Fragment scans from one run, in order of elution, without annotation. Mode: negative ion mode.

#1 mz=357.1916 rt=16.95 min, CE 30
59.0139 999
87.0088 867
310.9108 389
357.1891 713

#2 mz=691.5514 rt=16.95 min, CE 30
158.9754 999
415.5472 878

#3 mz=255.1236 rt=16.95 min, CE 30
76.9524 999

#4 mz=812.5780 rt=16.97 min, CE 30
269.2488 51
281.2487 999
282.2536 46
295.2639 174
458.9277 35
466.3311 61
672.0476 33
730.5743 360
731.5889 32

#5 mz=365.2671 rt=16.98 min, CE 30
137.8653 114
243.0696 141
283.2643 999
286.1879 126
365.2666 148

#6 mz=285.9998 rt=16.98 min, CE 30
59.0138 999
279.0175 183

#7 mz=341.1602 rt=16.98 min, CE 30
59.0138 999
112.9855 932
157.1996 688
159.0881 706
201.9412 699
244.0684 719

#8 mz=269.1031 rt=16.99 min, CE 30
59.0137 999
143.0708 871

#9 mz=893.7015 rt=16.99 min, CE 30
140.1077 410
281.2495 999
347.7469 414
353.2178 513
399.8913 459
730.5742 563
833.6691 434

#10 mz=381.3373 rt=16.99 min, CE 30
59.0137 266
91.9673 195
204.2480 179
217.0028 345
381.3348 999

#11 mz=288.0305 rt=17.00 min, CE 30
59.0138 999
185.9629 43
203.9731 108
227.9728 121
228.9808 41

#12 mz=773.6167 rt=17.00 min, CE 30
85.9582 52
140.0117 882
295.2670 31
773.6183 999

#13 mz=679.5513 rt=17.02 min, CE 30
104.9534 800
242.1725 799
403.7205 868
556.1019 999
579.4902 931

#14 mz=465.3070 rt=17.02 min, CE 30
59.0138 999
61.9884 189
75.0549 113
405.2887 331
450.9018 112

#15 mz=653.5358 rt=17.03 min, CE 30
83.9700 887
291.7291 853
421.8788 987
488.2864 936
540.4302 999
564.0115 907

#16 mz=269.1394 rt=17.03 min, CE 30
86.0753 999

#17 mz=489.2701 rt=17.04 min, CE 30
57.0346 632
59.0138 999
115.8641 455
162.0454 534
362.9394 467
424.9529 463

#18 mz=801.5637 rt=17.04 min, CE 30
116.1556 298
168.0435 999
278.9449 244
310.0174 321
360.7097 296
429.7448 272

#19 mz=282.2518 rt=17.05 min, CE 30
63.1025 72
107.5426 73
179.3198 65
201.0265 109
282.2527 999

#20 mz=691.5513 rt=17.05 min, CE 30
100.9338 859
107.9307 769
185.0412 819
319.3647 733
360.3238 726
580.1356 999

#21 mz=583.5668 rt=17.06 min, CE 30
102.2091 999
108.9185 962

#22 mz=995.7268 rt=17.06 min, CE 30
154.0261 36
497.7705 20
538.2192 22
995.7263 999

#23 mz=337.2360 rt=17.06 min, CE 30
87.9953 191
213.2110 175
223.0220 170
255.2327 999
268.9794 166
321.3840 191

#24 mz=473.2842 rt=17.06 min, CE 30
52.0638 78
59.0139 271
96.0294 91
234.1463 73
473.2821 999

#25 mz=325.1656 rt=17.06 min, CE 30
143.8583 559
204.8915 620
281.2122 999

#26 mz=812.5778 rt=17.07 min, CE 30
89.0247 122
119.0356 74
267.2330 999
281.2490 726
282.2523 64
295.2654 222
385.2425 44
466.3297 67
480.3479 77
632.6029 146
650.6024 59
730.5769 729
731.5793 133

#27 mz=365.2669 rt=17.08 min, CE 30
59.0139 97
76.0149 80
162.1655 76
283.2646 999

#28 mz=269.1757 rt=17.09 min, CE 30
143.0718 528
269.1773 999

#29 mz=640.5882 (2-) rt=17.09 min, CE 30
158.1079 104
158.9748 224
289.0419 139
580.5661 999
581.5747 199

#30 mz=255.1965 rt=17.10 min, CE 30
255.1240 7
255.1605 13
255.1978 85
255.2327 999
255.2594 17

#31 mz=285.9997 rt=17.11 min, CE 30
54.8526 180
55.7882 177
59.0140 999
189.5818 177

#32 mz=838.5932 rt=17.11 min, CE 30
104.0557 250
229.7963 237
279.2335 550
281.2483 297
295.2658 459
307.2655 999
341.8669 234
367.2649 279
466.2120 239
476.7709 267
756.5944 838

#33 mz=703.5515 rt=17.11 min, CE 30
84.4909 763
158.9763 999
166.5699 775

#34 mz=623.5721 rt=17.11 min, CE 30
223.2080 23
254.2501 52
255.2530 29
284.2611 24
309.3172 48
310.3213 42
338.3146 18
355.3361 39
356.3248 28
363.3506 19
380.3533 53
381.3584 97
397.3526 56
563.5508 44
575.5591 77
591.5540 29
605.5698 35
623.5814 999

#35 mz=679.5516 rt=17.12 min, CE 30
82.0686 999
119.9948 866
191.8737 952
280.9542 848

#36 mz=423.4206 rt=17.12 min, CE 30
58.9784 24
60.9141 21
84.9006 20
423.4217 999

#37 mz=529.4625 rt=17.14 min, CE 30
59.0139 250
93.0900 104
110.8583 94
153.1716 97
154.9798 110
173.7840 97
184.2193 103
438.4849 110
529.4617 999

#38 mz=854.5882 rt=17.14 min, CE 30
140.0121 37
231.0882 71
281.2089 48
281.2486 999
282.2524 50
295.2650 90
311.2958 323
312.3008 31
508.3435 43
772.5875 287
773.5907 47

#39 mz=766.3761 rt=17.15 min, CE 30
99.0453 98
100.8995 66
141.0168 999
143.0355 173
166.9590 68
220.1503 69
500.7425 77
561.2731 70
748.4640 80

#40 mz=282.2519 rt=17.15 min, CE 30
191.0210 79
201.0263 105
248.7845 78
282.2518 999

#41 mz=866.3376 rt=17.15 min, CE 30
100.9334 999
147.1665 114
158.9739 225
243.1258 245
712.4666 156
804.2329 133

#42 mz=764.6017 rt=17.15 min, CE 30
141.0168 999
704.5652 34

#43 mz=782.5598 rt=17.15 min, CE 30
97.0659 93
100.9335 999
101.0246 50
101.9345 32
158.9754 728
159.0668 100

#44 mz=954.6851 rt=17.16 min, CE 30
141.0166 999
359.4391 116
812.6565 562
834.6428 274

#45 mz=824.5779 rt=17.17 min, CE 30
201.0775 41
281.2486 999
282.2530 57
295.2641 473
460.3203 40
464.3158 38
478.3312 99
742.5752 338
743.5766 58

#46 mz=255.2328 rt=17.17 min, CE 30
87.0087 5
255.2327 999

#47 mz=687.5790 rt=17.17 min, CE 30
80.2758 963
345.7002 818
420.5282 999

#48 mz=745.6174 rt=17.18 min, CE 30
121.0293 994
122.0326 158
281.2090 57
281.2484 999
282.2520 730
283.2578 229
284.2594 35
295.2662 71
296.2695 92
297.2725 63
298.2716 32
462.3362 34
463.3416 33
480.3482 55
481.3507 63
622.5796 169
623.5809 679
624.5870 67

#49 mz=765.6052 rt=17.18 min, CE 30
141.0168 999
142.0208 100
215.8497 40
265.0783 36

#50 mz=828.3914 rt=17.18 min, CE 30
99.0265 59
121.0294 999
219.9538 68
281.2485 190
282.2531 186
295.2645 94
622.2218 70

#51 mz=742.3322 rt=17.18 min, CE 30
281.2487 999
295.2643 340
460.3200 40
478.3305 86

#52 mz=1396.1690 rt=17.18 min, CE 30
281.2488 999
282.2549 69
295.2668 40
311.2963 337
376.1298 37
440.6893 41
508.3454 63
624.3624 43
772.5854 386
773.5977 60
1067.7296 49
1122.2605 44

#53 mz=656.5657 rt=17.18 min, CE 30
84.5963 930
87.5609 999
114.8265 782
380.1300 799

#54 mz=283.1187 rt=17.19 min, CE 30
83.0501 999

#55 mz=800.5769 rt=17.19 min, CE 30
95.1269 70
225.1832 69
269.2488 999
295.2673 70
391.4580 84
606.2250 84
680.4998 102
718.5784 262

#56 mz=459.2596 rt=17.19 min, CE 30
59.0140 999
175.1675 306
222.0605 303
319.3245 362
401.0592 347
451.1761 285

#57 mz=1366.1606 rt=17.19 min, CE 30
281.2486 999
282.2531 45
295.2643 322
478.3287 101
742.5756 469
743.5799 86

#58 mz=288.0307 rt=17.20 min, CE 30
59.0138 999
185.9633 63
203.9730 134
227.9736 140
228.9824 46

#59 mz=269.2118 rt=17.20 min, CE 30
50.4478 122
58.7677 127
61.2910 122
69.4736 120
101.1582 115
122.6021 108
127.5030 109
269.2124 999

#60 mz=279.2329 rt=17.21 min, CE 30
66.3000 84
85.6585 87
89.6751 83
153.2849 99
228.0203 76
279.2325 999

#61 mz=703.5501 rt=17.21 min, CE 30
78.9191 999
109.0398 689
113.9674 692
131.9938 753
206.1423 701
465.1036 648

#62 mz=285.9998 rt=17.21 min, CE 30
59.0137 999
169.1090 167

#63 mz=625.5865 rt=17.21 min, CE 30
253.2174 41
254.2194 27
255.2529 36
256.2576 28
310.3193 42
311.3239 33
339.3229 28
340.3307 32
357.3318 29
381.3578 61
382.3646 114
383.3715 119
394.3691 42
395.3725 70
398.3576 35
577.5672 72
607.5809 54
625.5887 999

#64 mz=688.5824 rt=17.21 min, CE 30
227.0445 980
389.2973 999
527.1270 942
594.0412 919

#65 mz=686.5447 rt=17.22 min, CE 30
200.9786 73
383.3731 107
395.3736 117
398.3503 75
453.2108 85
608.5947 88
614.6566 82
624.5889 124
625.5896 484
626.5956 999

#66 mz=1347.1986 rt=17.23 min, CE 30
622.5778 110
623.5823 133
647.2571 37
663.5930 163
664.5966 162
681.6027 512
682.6077 453
683.6086 31
723.6147 921
723.7791 34
724.6169 999
725.6292 87

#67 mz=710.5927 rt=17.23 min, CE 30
87.0086 999
88.0042 238
371.9473 56
621.0747 57

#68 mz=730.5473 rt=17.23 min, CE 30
267.2339 115
269.2495 78
281.2486 999
282.2527 93
299.7654 39
337.4186 32
448.3211 45
466.3300 92

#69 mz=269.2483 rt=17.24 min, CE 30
53.9414 107
74.9744 100
155.9144 106
254.8354 95
269.2496 999

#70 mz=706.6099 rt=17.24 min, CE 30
83.0249 999
95.9920 73
112.9859 129
157.9147 67

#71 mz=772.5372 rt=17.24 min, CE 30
140.0120 39
148.9525 309
196.0390 31
253.2175 233
267.2327 78
281.2488 999
282.2529 51
295.2654 76
311.2957 331
339.3250 76
508.3425 37

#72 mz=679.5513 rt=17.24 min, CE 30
80.8809 847
92.0003 848
100.9333 999
109.4373 736
117.6100 729
196.4267 751

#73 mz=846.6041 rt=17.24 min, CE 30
141.0168 999
241.0139 124
295.2646 650
475.3948 119
772.6314 284
773.6413 256

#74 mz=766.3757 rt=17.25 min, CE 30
141.0168 999
142.0209 94
143.0353 204
321.3478 53
332.2997 52
524.0735 49
617.0762 49
623.5996 61

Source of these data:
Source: Caenorhabditis elegans
Instrument: Thermo Orbitrap ID-X Tribrid
Material: whole worms (day 1 adults)
Genotype: osm-8(dr170) mutant
Medium: NGM plates with OP50, 51 mM NaCl
Method: negative mode lipidomics, C18
Time: day 1 adult
This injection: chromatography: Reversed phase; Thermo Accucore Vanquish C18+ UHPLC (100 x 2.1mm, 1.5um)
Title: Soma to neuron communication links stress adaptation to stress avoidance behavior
